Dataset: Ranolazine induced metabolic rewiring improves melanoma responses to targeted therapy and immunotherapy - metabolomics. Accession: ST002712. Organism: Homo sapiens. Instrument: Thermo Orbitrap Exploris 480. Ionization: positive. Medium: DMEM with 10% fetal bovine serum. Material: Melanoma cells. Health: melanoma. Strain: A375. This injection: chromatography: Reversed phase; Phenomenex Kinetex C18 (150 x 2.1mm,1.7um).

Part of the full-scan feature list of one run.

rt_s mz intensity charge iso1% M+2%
38 888.806 4.4e5 1 33 -
38 820.819 4.3e5 2 51 -
38 208.131 3.8e5 - - -
38 74.319 3.6e5 - - -
38 567.390 3.4e5 - - -
38 100.759 3.3e5 - - -
38 949.309 3.1e5 - - -
38 81.874 3.1e5 - - -
38 609.371 2.7e5 - - -
38 657.873 2.5e5 - - -
38 89.428 2.3e5 - - -
38 135.003 2.3e5 - - -
38 222.147 2.2e5 - - -
38 89.107 2.0e5 - - -
38 195.099 1.9e5 - - -
38 193.131 1.9e5 - - -
38 305.245 1.8e5 - - -
38 66.765 1.7e5 - - -
38 327.052 1.6e5 - - -
38 381.298 1.6e5 - - -
38 96.982 1.3e5 - - -
38 277.214 1.3e5 - - -
38 75.207 1.2e5 - - -
38 167.079 1.2e5 - - -
38 200.081 1.2e5 - - -
38 193.083 1.1e5 - - -
38 828.342 1.1e5 - - -
38 907.327 8.3e5 2 119 -
38 922.800 8.3e5 - - -
38 601.384 7.3e5 2 46 -
38 813.334 6.9e5 2 61 -
38 779.340 6.1e5 2 56 -
38 745.346 6.0e5 2 62 -
38 752.831 5.5e5 1 29 -
38 847.327 4.9e5 2 53 -
38 881.321 4.7e5 2 74 -
38 684.844 4.5e5 - - -
38 574.876 3.5e5 - - -
38 383.204 2.8e5 - - -
38 532.895 2.7e5 - - -
38 320.256 2.4e5 - - -
38 72.081 2.2e5 - - -
38 493.202 2.2e5 - - -
38 185.115 2.1e5 - - -
38 516.873 1.8e5 - - -
38 616.856 1.7e5 - - -
38 767.841 1.6e5 - - -
38 78.984 1.1e5 - - -
38 120.987 9.0e4 - - -
38 304.261 3.7e5 - - -
38 210.089 2.6e5 - - -
38 234.181 2.3e5 - - -
38 270.978 2.1e5 - - -
38 462.862 1.8e5 - - -
38 185.042 1.8e5 - - -
38 342.978 1.8e5 - - -
38 278.245 1.4e5 - - -
39 248.891 7.8e5 - - -
39 227.409 6.3e5 - - -
39 278.923 5.2e5 - - -
39 186.912 4.1e5 - - -
39 293.209 2.0e5 - - -
39 210.110 1.8e5 - - -
39 122.058 1.6e5 - - -
39 227.407 5.3e5 - - -
39 181.095 3.1e5 - - -
39 195.119 2.7e5 - - -
39 173.078 1.2e5 - - -
39 210.888 7.9e5 - - -
39 304.826 7.0e5 - - -
39 224.865 6.7e5 - - -
39 206.055 5.5e5 - - -
39 246.868 4.3e5 - - -
39 544.745 3.4e5 - - -
39 364.829 1.9e5 - - -
39 296.821 8.3e5 - - -
39 342.800 7.7e5 - - -
39 414.736 6.5e5 - - -
39 354.780 6.4e5 - - -
39 298.818 5.8e5 - - -
39 356.777 5.6e5 - - -
39 284.841 4.2e5 - - -
39 438.729 3.6e5 - - -
39 268.894 3.6e5 - - -
39 214.836 3.2e5 - - -
39 112.896 3.2e5 - - -
39 212.839 3.0e5 - - -
39 240.860 3.0e5 - - -
39 422.788 2.5e5 - - -
39 169.058 2.3e5 - - -
39 182.902 2.2e5 - - -
39 199.991 1.6e5 - - -
39 538.705 1.5e5 - - -
40 178.009 4.4e5 - - -
40 494.741 2.2e5 - - -
40 262.859 1.5e5 - - -
40 476.736 1.2e5 - - -
40 634.638 1.2e5 - - -
40 214.006 8.1e5 - - -
40 271.965 6.1e5 - - -
